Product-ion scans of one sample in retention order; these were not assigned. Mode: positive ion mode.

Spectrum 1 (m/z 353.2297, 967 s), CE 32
80.9477 1000; 222.8858 820; 306.9374 732

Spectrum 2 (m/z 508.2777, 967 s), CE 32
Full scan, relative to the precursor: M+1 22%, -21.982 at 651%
62.9816 42; 124.9375 195; 142.9487 26; 167.9797 590; 185.9887 33;
226.0238 24; 447.2241 1000; 448.2181 25; 465.2297 31; 508.2749 668

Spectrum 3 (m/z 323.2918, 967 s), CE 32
72.9373 325; 84.9373 186; 190.8730 439; 206.8678 251; 208.8834 1000;
218.8651 186; 220.8829 179; 224.8799 155; 290.9214 174; 308.9360 755

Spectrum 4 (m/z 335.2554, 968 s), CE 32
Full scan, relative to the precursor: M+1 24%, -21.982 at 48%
109.1008 7; 216.8750 11; 230.1619 8; 303.1425 14; 306.9762 8;
335.2567 1000

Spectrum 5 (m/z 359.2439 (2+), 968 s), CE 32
74.6063 545; 302.8000 1000

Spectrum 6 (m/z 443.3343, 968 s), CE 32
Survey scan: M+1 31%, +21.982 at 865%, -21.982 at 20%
60.9759 147; 80.9482 413; 176.9918 1000; 308.9413 185; 326.8916 158

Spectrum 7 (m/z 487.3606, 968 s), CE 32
52.8940 16; 80.9482 46; 145.9979 21; 176.9933 117; 177.9942 21;
233.2931 18; 426.2418 44; 443.2528 49; 444.2566 500; 487.3654 1000

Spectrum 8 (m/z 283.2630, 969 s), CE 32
57.0703 848; 69.0702 843; 71.0860 537; 81.0697 565; 83.0854 675;
89.0600 641; 95.0861 1000; 97.1018 612; 107.0861 517; 251.1802 807

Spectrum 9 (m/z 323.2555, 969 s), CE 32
72.9370 325; 84.9379 216; 190.8728 380; 206.8672 265; 208.8838 1000;
218.8652 251; 220.8831 180; 224.8788 154; 290.9240 164; 308.9355 699

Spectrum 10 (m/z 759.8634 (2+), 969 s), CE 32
184.0737 121; 405.8745 111; 435.9206 102; 439.9154 309; 453.9272 118;
598.8912 1000; 599.8926 364; 600.8923 115; 757.8704 179; 920.8350 102

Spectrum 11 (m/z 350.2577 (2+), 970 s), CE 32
57.0702 136; 71.0856 109; 112.0282 298; 131.0017 229; 223.0489 164;
231.1431 463; 295.1942 208; 313.2037 255; 350.2579 1000; 387.2418 184

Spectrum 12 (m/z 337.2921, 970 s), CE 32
63.0418 12; 81.0524 15; 99.0628 83; 218.8658 7; 220.8812 6;
263.2543 15; 319.2836 13; 337.2924 1000

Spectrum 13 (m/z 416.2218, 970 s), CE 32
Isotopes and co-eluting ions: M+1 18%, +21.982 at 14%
55.9348 216; 72.9372 190; 90.9478 190; 296.1974 549; 310.1709 159;
313.2041 260; 314.2082 1000; 328.1711 199; 332.2193 158; 370.2353 206

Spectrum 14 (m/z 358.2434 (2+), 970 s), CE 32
57.0702 499; 71.0856 442; 85.1012 290; 95.0856 420; 164.9845 495;
311.1678 281; 313.2737 320; 329.1776 391; 402.2174 376; 403.2148 1000

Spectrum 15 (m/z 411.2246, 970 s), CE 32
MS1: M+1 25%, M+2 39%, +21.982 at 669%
80.9479 1000; 172.9785 20; 179.7788 10; 353.2675 33; 379.2599 37

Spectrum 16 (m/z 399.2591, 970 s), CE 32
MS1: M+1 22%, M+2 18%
115.0235 21; 131.0172 23; 133.0349 107; 143.0191 45; 161.0295 1000;
161.0594 27; 161.0743 25; 313.2668 36; 367.1877 23; 385.2145 32

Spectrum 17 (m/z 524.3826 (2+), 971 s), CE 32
85.1013 249; 95.0856 363; 109.1012 249; 239.2367 384; 240.1299 245;
313.2734 1000; 359.2442 388; 387.2031 309; 405.2149 509; 479.2529 375

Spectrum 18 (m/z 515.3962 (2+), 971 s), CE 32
112.0282 107; 131.0016 80; 223.0484 68; 231.1430 203; 231.6446 22;
295.1942 121; 313.2050 51; 350.2574 1000; 350.7590 289; 387.2411 79

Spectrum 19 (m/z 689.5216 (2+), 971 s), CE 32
95.0855 258; 239.2369 434; 313.2734 1000; 314.2765 201; 359.2439 998;
359.7443 284; 387.2032 268; 405.2148 420; 461.2397 207; 479.2512 317

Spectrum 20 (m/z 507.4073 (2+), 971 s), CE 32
95.0853 75; 104.0393 92; 207.0716 186; 223.1542 266; 223.6559 69;
313.2735 84; 342.2688 1000; 342.7699 396; 371.2644 632; 372.2663 118

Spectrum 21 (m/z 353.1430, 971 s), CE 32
70.8912 861; 276.1435 1000

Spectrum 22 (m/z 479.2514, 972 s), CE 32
148.9744 100; 166.9849 278; 173.0106 109; 205.0004 91; 209.0836 119;
223.0111 92; 313.2735 220; 387.2039 251; 405.2147 1000; 461.2402 241

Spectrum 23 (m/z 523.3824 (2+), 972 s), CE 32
95.0856 343; 239.2367 415; 310.1692 238; 311.1671 649; 313.2729 1000;
329.1774 275; 357.7452 287; 385.2025 337; 402.2178 285; 403.2149 706

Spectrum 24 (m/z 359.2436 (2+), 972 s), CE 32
57.0702 703; 71.0856 608; 85.1011 398; 95.0854 546; 241.0221 406;
313.2733 488; 387.2032 317; 405.2144 1000; 406.2144 327; 461.2427 413

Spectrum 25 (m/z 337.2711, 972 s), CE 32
63.0417 152; 81.0524 168; 99.0628 1000; 202.8728 125; 218.8673 154;
220.8858 102; 263.2562 163; 290.9612 83; 308.9704 80; 319.2820 181

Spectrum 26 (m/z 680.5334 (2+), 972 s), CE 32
102.0919 73; 112.0284 44; 231.1433 97; 295.1994 45; 298.3103 1000;
313.2067 52; 350.2569 786; 350.3557 32; 350.7583 187; 387.2425 38

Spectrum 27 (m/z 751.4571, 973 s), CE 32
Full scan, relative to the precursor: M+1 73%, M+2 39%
146.9731 36; 164.9842 90; 181.9539 205; 182.9507 1000; 311.1679 48;
313.2731 245; 329.1769 91; 385.2032 73; 420.1829 69; 421.1810 320

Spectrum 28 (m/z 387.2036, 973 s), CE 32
131.0006 682; 173.0110 791; 174.9904 731; 181.0523 582; 187.0269 438;
189.0053 965; 195.0684 447; 203.0219 493; 209.0837 1000; 331.1773 485

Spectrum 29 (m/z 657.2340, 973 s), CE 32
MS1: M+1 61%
80.9482 806; 82.9448 188; 138.0546 1000; 167.0346 178; 168.0657 574;
186.0791 287; 204.0869 358; 274.0909 864; 292.1037 184; 311.1646 172

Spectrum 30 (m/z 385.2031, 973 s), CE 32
80.9479 119; 146.9740 632; 164.9854 82; 307.1349 145; 309.1519 228;
311.1674 361; 329.1775 1000; 343.1924 135; 347.1873 180; 353.2623 62

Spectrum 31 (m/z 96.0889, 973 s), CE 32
55.0545 284; 56.0579 163; 67.0542 343; 68.0495 384; 68.0580 555;
69.0449 457; 79.0544 283; 81.0568 208; 94.0738 243; 96.0899 1000

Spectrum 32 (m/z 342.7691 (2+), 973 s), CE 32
57.0699 218; 223.1541 157; 283.2630 305; 307.1364 156; 309.1479 268;
310.1666 217; 311.1661 443; 328.1786 285; 329.1770 1000; 371.2641 380

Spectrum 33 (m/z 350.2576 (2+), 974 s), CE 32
80.9479 142; 112.0283 137; 202.8732 698; 218.8687 419; 220.8862 425;
231.1427 184; 274.9776 167; 286.9318 142; 304.9428 920; 322.9547 1000

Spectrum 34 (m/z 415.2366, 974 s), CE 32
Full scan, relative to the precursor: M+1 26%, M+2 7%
82.9441 20; 91.0546 29; 112.9914 38; 123.0246 26; 131.0004 24;
295.1948 480; 313.2047 1000; 327.2220 65; 331.2174 138; 369.2291 151

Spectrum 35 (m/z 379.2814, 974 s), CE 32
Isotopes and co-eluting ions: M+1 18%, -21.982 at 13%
80.9479 72; 83.9729 44; 148.8223 43; 150.1261 46; 266.9648 42;
274.7834 47; 347.1655 67; 350.4074 68; 379.2797 1000

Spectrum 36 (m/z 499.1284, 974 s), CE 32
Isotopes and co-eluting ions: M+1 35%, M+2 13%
80.9480 12; 302.7693 6; 484.1089 7; 499.1277 1000

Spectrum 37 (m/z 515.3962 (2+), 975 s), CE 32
80.9483 1000; 92.2494 483; 101.3317 469; 104.1071 770; 302.7819 748

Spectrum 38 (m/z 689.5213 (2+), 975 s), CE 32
104.1064 1000; 366.9056 624; 546.3612 727; 610.8185 567

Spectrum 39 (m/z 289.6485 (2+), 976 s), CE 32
57.0701 414; 71.0856 278; 88.0757 496; 106.0863 1000; 107.0898 369;
232.1070 239; 256.0032 589; 271.2823 264; 312.0277 273; 330.0380 198

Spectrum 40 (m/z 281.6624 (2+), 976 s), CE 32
104.1072 209; 112.9911 160; 129.5247 338; 148.5323 1000; 157.5376 691;
164.5452 238; 184.0741 316; 250.1785 496; 272.6575 279; 281.6630 766

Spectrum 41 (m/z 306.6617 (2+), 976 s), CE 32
57.0702 528; 71.0857 529; 95.0858 501; 220.8818 403; 240.0994 1000;
256.0154 583; 259.0031 476; 314.0292 812; 315.0276 596; 333.0385 446

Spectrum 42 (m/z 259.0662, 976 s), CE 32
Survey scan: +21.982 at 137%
167.0190 85; 185.0289 320; 197.0307 125; 201.0236 92; 215.0400 1000;
218.8668 171; 219.8758 118; 226.9404 251; 227.0478 118; 245.0505 963

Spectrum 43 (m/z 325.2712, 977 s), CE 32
84.9380 78; 202.8730 339; 218.8679 212; 220.8837 344; 278.9413 149;
290.9620 178; 296.9524 302; 308.9722 197; 314.9614 151; 325.2719 1000

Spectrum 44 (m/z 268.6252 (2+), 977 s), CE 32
57.0703 273; 71.0858 197; 95.0856 317; 108.9594 206; 195.9468 285;
211.9615 229; 212.9594 244; 213.9559 1000; 222.9521 212; 226.9404 201

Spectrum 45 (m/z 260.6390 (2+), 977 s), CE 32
136.9313 453; 154.9417 318; 203.9400 287; 213.9593 434; 216.0415 450;
219.8752 898; 220.8802 434; 246.0504 553; 247.0490 379; 477.2304 1000

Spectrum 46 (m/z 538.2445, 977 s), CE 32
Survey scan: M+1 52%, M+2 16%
185.9466 71; 213.9409 259; 215.9568 438; 216.9551 63; 228.9405 108;
253.9716 45; 269.9682 108; 271.9829 1000; 272.9815 41; 538.2418 167

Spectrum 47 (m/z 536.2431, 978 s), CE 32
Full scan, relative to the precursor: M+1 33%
170.9143 33; 195.9462 249; 211.9403 32; 213.9562 1000; 226.9414 83;
251.9721 77; 269.9827 616; 339.2500 93; 480.2169 37; 536.2427 240

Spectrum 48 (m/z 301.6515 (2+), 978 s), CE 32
57.0701 231; 71.0854 219; 81.0694 134; 95.0851 223; 109.1009 166;
213.9429 296; 215.9569 496; 216.9534 333; 271.9829 1000; 272.9826 230

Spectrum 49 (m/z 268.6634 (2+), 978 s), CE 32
57.0702 496; 80.9477 489; 95.0855 663; 108.9589 962; 185.1323 602;
200.8964 738; 213.9546 1000; 222.9527 679; 227.1816 528; 240.9621 661

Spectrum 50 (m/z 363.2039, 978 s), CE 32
132.9952 616; 142.9810 572; 187.0070 516; 191.0012 1000; 213.0232 984;
218.8677 657; 225.0226 676; 231.0323 799; 267.0685 467; 334.9341 804

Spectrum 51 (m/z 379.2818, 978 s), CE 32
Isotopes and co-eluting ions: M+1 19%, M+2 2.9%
193.0847 5; 379.2815 1000

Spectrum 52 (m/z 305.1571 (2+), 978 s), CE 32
81.0699 512; 93.0700 559; 95.0855 555; 107.0856 503; 121.1013 981;
135.1166 426; 207.1379 458; 220.8838 417; 221.1531 692; 305.1585 1000

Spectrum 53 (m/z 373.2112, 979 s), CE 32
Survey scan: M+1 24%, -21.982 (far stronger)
80.9479 7; 283.2627 40; 284.2663 16; 373.2104 1000

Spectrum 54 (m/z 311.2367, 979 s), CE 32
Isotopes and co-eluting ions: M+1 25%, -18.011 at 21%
95.0856 96; 131.0851 106; 145.1014 92; 171.1170 98; 209.1333 122;
223.1484 99; 227.1792 91; 237.1627 99; 267.2120 181; 293.2263 1000

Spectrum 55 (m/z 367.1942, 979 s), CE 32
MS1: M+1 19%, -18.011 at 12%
56.9651 45; 71.9515 14; 98.9749 11; 105.0007 20; 191.0378 15;
209.0499 22; 237.0795 10; 249.0791 10; 338.9297 15; 367.1913 1000

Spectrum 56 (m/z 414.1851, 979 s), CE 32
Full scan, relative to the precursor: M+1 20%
55.9347 178; 91.0543 133; 165.9712 150; 190.0025 189; 226.0391 111;
301.1422 146; 302.1435 221; 338.1736 117; 340.1805 1000; 358.1886 106

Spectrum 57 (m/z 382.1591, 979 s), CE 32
54.9377 418; 55.9347 588; 72.9373 565; 80.9480 1000; 91.0542 457;
105.0700 306; 165.9718 366; 224.0255 516; 247.0502 574; 380.1496 600

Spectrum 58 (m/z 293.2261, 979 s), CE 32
67.9352 169; 80.9480 172; 84.9378 137; 201.8658 108; 202.8724 405;
203.8786 115; 218.8661 332; 219.8769 110; 220.8835 627; 293.2235 1000

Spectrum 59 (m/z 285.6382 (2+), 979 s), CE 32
57.0699 468; 95.0854 381; 99.0437 738; 150.0350 356; 198.8793 345;
199.8891 823; 214.9111 464; 216.8888 883; 218.8892 379; 268.2640 1000

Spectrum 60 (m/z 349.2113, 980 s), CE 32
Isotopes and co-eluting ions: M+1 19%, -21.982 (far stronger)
76.9287 126; 139.0153 300; 200.8778 359; 216.8733 339; 218.8888 276;
229.7447 147; 252.0100 136; 272.9819 1000; 302.9460 378; 320.9548 457

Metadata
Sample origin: Homo sapiens
MS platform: Thermo Q Exactive HF-X Orbitrap
Preparation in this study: Seminal plasma (50 µL) extracted with methanol containing tryptophan-d5, dried, reconstituted in water-methanol; reversed-phase UPLC HSS T3 C18, Q Exactive HF-X Orbitrap.
Clinical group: normal semen quality
Birth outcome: Live birth
Material: seminal plasma
Sample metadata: seminal quality: NSQ
Data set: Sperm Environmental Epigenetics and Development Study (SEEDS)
